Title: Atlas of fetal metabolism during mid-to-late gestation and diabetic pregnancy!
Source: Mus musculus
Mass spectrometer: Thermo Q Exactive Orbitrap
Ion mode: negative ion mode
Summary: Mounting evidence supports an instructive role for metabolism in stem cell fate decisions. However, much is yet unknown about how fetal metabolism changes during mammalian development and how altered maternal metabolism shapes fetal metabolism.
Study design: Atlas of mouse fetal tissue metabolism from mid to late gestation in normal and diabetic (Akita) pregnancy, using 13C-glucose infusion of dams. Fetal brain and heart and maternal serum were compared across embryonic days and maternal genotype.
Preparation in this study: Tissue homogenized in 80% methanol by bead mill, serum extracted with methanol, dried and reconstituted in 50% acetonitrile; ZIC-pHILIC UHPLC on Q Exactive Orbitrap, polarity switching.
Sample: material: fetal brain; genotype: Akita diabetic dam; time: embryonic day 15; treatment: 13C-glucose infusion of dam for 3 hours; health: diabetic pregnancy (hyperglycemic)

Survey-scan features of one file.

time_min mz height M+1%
6.04 217.1180 3.0e4 -
6.04 232.0927 2.7e4 -
6.04 255.0342 2.6e4 -
6.04 162.0392 2.5e4 -
6.04 137.9850 2.1e4 -
6.04 299.0969 2.0e4 -
6.04 276.0534 1.7e4 -
6.08 295.0830 2.6e5 18
6.08 211.0381 1.3e5 -
6.08 252.0649 9.5e4 -
6.08 114.0219 8.9e4 -
6.08 159.0759 8.3e4 -
6.08 294.0868 6.8e4 -
6.08 338.0022 3.5e4 -
6.08 290.0870 3.3e4 -
6.08 378.1026 3.0e4 -
6.08 184.9530 2.5e4 -
6.08 156.0764 2.4e4 -
6.08 86.0232 1.7e4 -
6.08 254.0710 1.7e4 -
6.08 216.0137 1.6e4 -
6.08 164.9536 1.4e4 -
6.08 185.1534 1.4e4 -
6.14 164.0372 2.4e5 -
6.14 341.1703 2.3e5 18
6.14 328.0589 1.6e5 27
6.14 182.8978 1.0e5 -
6.14 135.0227 9.9e4 -
6.14 135.0112 9.7e4 -
6.14 363.1523 7.2e4 -
6.14 175.0711 5.8e4 -
6.14 331.0691 5.7e4 -
6.14 141.0654 5.6e4 -
6.14 330.0656 4.8e4 -
6.14 159.0395 4.6e4 -
6.14 339.1908 3.8e4 -
6.14 184.8930 3.4e4 -
6.14 144.0650 3.0e4 -
6.14 94.9546 2.6e4 -
6.14 342.1181 2.5e4 -
6.14 135.0367 2.2e4 -
6.14 174.0758 1.9e4 -
6.19 309.0452 1.6e5 18
6.19 245.1132 1.1e5 -
6.19 135.0706 8.7e4 -
6.19 134.9879 6.9e4 -
6.19 135.0349 5.7e4 -
6.19 236.0763 5.4e4 -
6.19 362.1011 5.4e4 -
6.19 356.0642 5.1e4 -
6.19 502.2749 4.8e4 -
6.19 290.0603 4.8e4 -
6.19 361.1240 4.3e4 -
6.19 120.0651 3.8e4 -
6.19 347.0569 3.7e4 -
6.19 224.9979 2.8e4 -
6.19 193.0340 2.7e4 -
6.24 103.0021 1.8e5 -
6.24 141.0153 1.2e5 -
6.24 365.1186 1.2e5 -
6.24 347.1083 9.1e4 -
6.24 327.1581 9.0e4 -
6.24 185.0053 8.3e4 -
6.24 383.2020 6.7e4 -
6.24 325.0399 6.2e4 -
6.24 90.9698 5.8e4 -
6.24 355.0506 5.7e4 -
6.24 135.0129 5.6e4 -
6.24 132.0650 5.1e4 -
6.24 238.0492 4.1e4 -
6.24 216.0863 3.4e4 -
6.24 347.0241 3.2e4 -
6.24 161.0553 3.2e4 -
6.24 206.1018 3.1e4 -
6.24 287.0677 2.8e4 -
6.24 356.1186 2.5e4 -
6.24 101.0338 2.4e4 -
6.24 175.0234 2.1e4 -
6.24 193.0704 1.9e4 -
6.29 220.1178 2.7e5 11
6.29 383.1126 2.7e5 -
6.29 73.0280 1.8e5 -
6.29 158.1171 1.5e5 -
6.29 262.1286 1.3e5 -
6.29 99.0436 1.3e5 -
6.29 135.0230 9.3e4 -
6.29 203.1025 9.0e4 -
6.29 135.0240 8.5e4 -
6.29 160.0963 8.4e4 -
6.29 345.1024 7.4e4 -
6.29 326.0715 7.2e4 -
6.29 225.0367 5.8e4 -
6.29 152.9942 5.6e4 -
6.29 178.1071 5.5e4 -
6.29 204.0865 3.9e4 -
6.29 544.3063 3.5e4 -
6.29 195.0736 3.1e4 -
6.29 135.0066 3.0e4 -
6.29 154.0162 2.7e4 -
6.29 381.2227 2.6e4 -
6.29 209.0653 2.2e4 -
6.29 184.9681 2.0e4 -
6.29 352.1235 1.6e4 -
6.29 144.1015 1.6e4 -
6.34 174.0393 2.3e5 9
6.34 315.0919 2.0e5 29
6.34 279.0518 1.3e5 -
6.34 135.0442 8.0e4 -
6.34 437.0683 5.8e4 -
6.34 197.0208 5.5e4 -
6.34 321.1120 5.3e4 -
6.34 318.1021 3.7e4 -
6.34 406.1468 3.5e4 -
6.34 296.1337 3.2e4 -
6.34 182.0647 2.0e4 -
6.34 345.0661 1.5e4 -
6.40 323.0777 2.1e5 25
6.40 303.0571 1.7e5 13
6.40 335.0491 5.7e4 -
6.40 322.0809 5.5e4 -
6.40 329.0980 5.3e4 -
6.40 267.0243 4.5e4 -
6.40 326.0875 4.3e4 -
6.40 278.0553 3.5e4 -
6.40 94.9915 2.9e4 -
6.40 413.0698 2.8e4 -
6.40 367.1037 2.7e4 -
6.40 185.0748 2.7e4 -
6.40 178.0706 2.4e4 -
6.40 214.0101 2.3e4 -
6.40 252.0536 2.3e4 -
6.40 293.0689 2.2e4 -
6.40 284.1243 2.0e4 -
6.45 307.0659 1.6e5 13
6.45 146.0807 1.4e5 -
6.45 140.9177 8.8e4 -
6.45 142.9156 8.5e4 -
6.45 254.9322 7.8e4 -
6.45 252.9344 7.3e4 -
6.45 353.0884 3.6e4 -
6.50 205.0364 2.3e5 -
6.50 258.9813 2.1e5 27
6.50 80.9153 2.1e5 -
6.50 78.9173 1.9e5 -
6.50 411.0810 1.6e5 -
6.50 198.0702 1.2e5 -
6.50 359.0467 1.0e5 -
6.50 220.0388 9.3e4 -
6.50 219.0357 8.8e4 -
6.50 272.0534 7.6e4 -
6.50 269.9610 7.1e4 -
6.50 271.9590 6.7e4 -
6.50 357.0661 6.3e4 -
6.50 266.9996 5.9e4 -
6.50 265.0015 5.5e4 -
6.50 263.9892 4.9e4 -
6.50 262.9862 4.2e4 -
6.50 303.0006 4.1e4 -
6.50 377.0572 4.0e4 -
6.50 283.0288 3.9e4 -
6.50 261.9910 3.7e4 -
6.50 298.0224 3.6e4 -
6.50 211.0821 2.9e4 -
6.50 185.0270 2.7e4 -
6.50 249.1486 1.6e4 -
6.56 218.0418 2.5e5 -
6.56 162.8376 2.4e5 -
6.56 160.8405 2.3e5 -
6.56 252.8830 9.5e4 -
6.56 164.8346 8.4e4 -
6.56 254.8810 8.4e4 -
6.56 282.1183 6.1e4 -
6.56 227.0852 6.0e4 -
6.56 330.9176 5.4e4 -
6.56 312.9071 5.3e4 -
6.56 96.9936 5.1e4 -
6.56 134.8635 4.5e4 -
6.56 221.0421 3.5e4 -
6.56 159.5409 3.4e4 -
6.56 268.9294 3.3e4 -
6.56 188.0662 3.2e4 -
6.56 170.8319 3.1e4 -
6.56 274.0504 2.9e4 -
6.56 74.9604 2.2e4 -
6.61 199.8036 2.8e5 -
6.61 92.9264 1.2e5 -
6.61 94.9235 9.5e4 -
6.61 132.8663 6.9e4 -
6.61 134.8931 6.2e4 -
6.61 239.1139 5.3e4 -
6.61 196.0637 5.1e4 -
6.61 201.8006 4.9e4 -
6.61 214.9952 4.4e4 -
6.61 218.9397 4.0e4 -
6.61 139.9829 3.0e4 -
6.61 224.0115 2.6e4 -
6.61 246.9605 2.3e4 -
6.66 305.0438 1.4e5 -
6.66 325.0933 1.3e5 -
6.66 304.0148 5.4e4 -
6.66 327.0850 4.6e4 -
6.66 364.9836 4.5e4 -
6.66 331.1137 4.4e4 -
6.66 338.0613 4.4e4 -
6.66 360.0289 4.0e4 -
6.66 572.0772 3.4e4 -
6.66 180.9897 3.3e4 -
6.66 358.1245 2.9e4 -
6.66 361.0055 2.7e4 -
6.71 251.0955 2.4e5 -
6.71 283.1129 2.3e5 32
6.71 290.0875 2.3e5 -
6.71 260.9969 2.2e5 17
6.71 252.0989 2.1e5 -
6.71 348.0858 1.9e5 -
6.71 286.0689 1.7e5 30
6.71 326.0634 1.7e5 -
6.71 160.0600 1.1e5 -
6.71 259.1225 1.0e5 -
6.71 285.0445 1.0e5 -
6.71 226.9596 9.5e4 -
6.71 254.1057 9.0e4 -
6.71 289.0789 9.0e4 -
6.71 369.1193 8.9e4 35
6.71 269.0148 8.6e4 -
6.71 292.0892 7.7e4 -
6.71 255.1091 7.7e4 -
6.71 285.1196 7.5e4 -
6.71 226.9835 6.6e4 -
6.71 267.0171 6.6e4 -
6.71 316.0789 5.9e4 -
6.71 162.0667 5.3e4 -
6.71 362.0262 4.7e4 -
6.71 132.0561 4.5e4 -
6.71 289.0690 4.5e4 -
6.71 324.0968 4.4e4 -
6.71 185.0840 4.4e4 -
6.71 306.0117 3.8e4 -
6.71 379.0141 3.6e4 -
6.71 390.9800 3.5e4 -
6.71 329.1230 3.2e4 -
6.71 378.0952 3.0e4 -
6.71 291.0647 3.0e4 -
6.77 288.1191 2.9e5 17
6.77 161.0076 2.8e5 -
6.77 371.1350 2.5e5 35
6.77 248.0528 2.5e5 -
6.77 170.9954 2.3e5 -
6.77 144.0048 2.0e5 -
6.77 377.1552 1.8e5 -
6.77 185.0110 1.8e5 -
6.77 184.0804 1.6e5 -
6.77 118.0449 1.5e5 -
6.77 294.9923 1.5e5 -
6.77 178.0052 1.5e5 -
6.77 222.0640 1.4e5 -
6.77 247.0492 1.4e5 -
6.77 311.1074 1.3e5 -
6.77 244.0219 1.1e5 -
6.77 314.1349 1.1e5 -
6.77 381.0830 1.1e5 -
6.77 286.9109 1.1e5 -
6.77 344.0735 1.1e5 -
6.77 209.9328 1.0e5 -
6.77 363.0211 9.5e4 -
6.77 300.0009 7.7e4 -
6.77 373.0973 7.4e4 -
6.77 472.1290 7.4e4 -
6.77 245.0060 7.2e4 -
6.77 370.1390 6.9e4 -
6.77 118.0438 6.8e4 -
6.77 418.1105 6.4e4 -
6.77 374.1446 6.0e4 -
6.77 186.0870 5.7e4 -
6.77 224.0612 5.7e4 -
6.77 318.0112 5.4e4 -
6.77 214.0476 5.1e4 -
6.77 344.1086 5.1e4 -
6.77 229.0825 5.0e4 -
6.77 355.1039 4.6e4 -
6.77 288.9080 4.3e4 -
6.77 321.0471 3.9e4 -
6.77 171.0761 3.9e4 -
6.77 380.0864 3.7e4 -
6.77 184.9332 3.7e4 -
6.77 318.0627 3.7e4 -
6.77 382.9942 3.0e4 -
6.82 391.1346 2.9e5 -
6.82 391.1080 2.8e5 -
6.82 72.0076 2.5e5 -
6.82 384.1182 2.5e5 -
6.82 115.0020 2.5e5 -
6.82 74.0232 2.3e5 -
6.82 306.1490 2.3e5 -
6.82 193.0120 2.2e5 -
6.82 292.0152 1.9e5 -
6.82 377.1288 1.8e5 -
6.82 195.0395 1.7e5 -
6.82 377.0006 1.6e5 -
6.82 381.0297 1.5e5 -
6.82 247.0394 1.3e5 -
6.82 195.1243 1.3e5 -
6.82 256.0486 1.3e5 -
6.82 395.0108 1.2e5 -
6.82 158.0419 1.1e5 -
6.82 195.0093 1.1e5 -
6.82 321.0968 1.0e5 -
6.82 388.1240 1.0e5 -
6.82 249.0557 1.0e5 -
6.82 227.0324 9.7e4 -
6.82 227.1024 9.1e4 -
6.82 369.0148 8.2e4 -
6.82 195.0627 8.0e4 -
6.82 245.0938 8.0e4 -
6.82 119.0465 7.6e4 -
6.82 303.1388 7.5e4 -
6.82 329.1371 7.2e4 -
6.82 192.0499 7.2e4 -
6.82 274.1764 7.0e4 -
6.82 226.9038 6.9e4 -
6.82 405.0868 6.3e4 -
6.82 319.0023 6.1e4 -
6.82 183.0306 5.6e4 -
6.82 244.0664 5.5e4 -
6.82 383.1485 5.3e4 -
6.82 209.0655 5.2e4 -
6.82 140.0313 4.6e4 -
6.82 88.0024 4.6e4 -
6.82 246.0189 4.5e4 -
6.82 306.0984 4.3e4 -
6.82 292.1028 4.0e4 -
6.82 229.0300 3.6e4 -
6.82 174.0070 3.1e4 -
6.88 264.1079 2.6e5 -
6.88 201.0698 2.1e5 -
6.88 198.0598 1.7e5 -
6.88 309.0930 1.4e5 -
6.88 431.1024 1.3e5 -
6.88 270.1281 1.2e5 -
6.88 146.0442 1.2e5 -
6.88 265.1113 1.0e5 -
6.88 398.0972 9.6e4 -
6.88 177.0391 9.3e4 -
6.88 328.1235 9.2e4 -
6.88 429.1385 8.8e4 -
6.88 266.1148 8.7e4 -
6.88 182.8964 8.7e4 -
6.88 302.0719 8.4e4 -
6.88 118.0317 7.0e4 -
6.88 134.0442 6.0e4 -
6.88 199.0631 5.6e4 -
6.88 386.0922 5.1e4 -
6.88 384.0487 5.0e4 -
6.88 226.9546 4.8e4 -
6.88 395.0620 4.6e4 -
6.88 341.0711 4.6e4 -
6.88 200.0665 4.3e4 -
6.88 413.1090 3.8e4 -
6.88 215.0550 3.0e4 -
6.88 182.9299 2.8e4 -
6.88 208.0451 2.5e4 -
6.93 282.0504 2.6e5 -
6.93 304.1334 2.1e5 -
6.93 443.1195 1.9e5 -
6.93 79.9552 1.9e5 -
6.93 521.0313 1.7e5 -
6.93 195.1200 1.6e5 -
6.93 297.9714 1.6e5 -
6.93 118.0826 1.4e5 -
6.93 149.0439 1.4e5 -
6.93 118.0543 1.3e5 -
6.93 231.0976 1.2e5 -
6.93 433.1114 1.1e5 -
6.93 301.1231 1.0e5 -
6.93 195.0570 9.8e4 -
6.93 375.1136 9.7e4 -
6.93 366.1195 7.9e4 -
6.93 382.1023 6.9e4 -
6.93 449.1129 6.5e4 -
6.93 442.1215 6.1e4 -
6.93 375.1391 5.5e4 -
6.93 144.0650 5.4e4 -
6.93 118.0564 4.2e4 -
6.98 306.0853 2.9e5 -
6.98 314.0177 1.5e5 -
6.98 182.9902 1.3e5 -
6.98 168.0416 1.2e5 -
6.98 334.0801 8.9e4 -
6.98 282.0641 7.0e4 -
6.98 369.0659 6.9e4 -
7.04 320.0643 1.9e5 -
7.04 389.1193 1.6e5 -
7.04 427.1242 1.0e5 -
7.09 999.1069 1.8e5 -
7.09 881.1643 8.9e4 -
7.09 254.0330 7.7e4 -
7.14 248.9746 2.2e5 -
7.14 90.0447 1.9e5 -
7.14 226.0473 1.8e5 -
7.14 367.1029 1.6e5 39
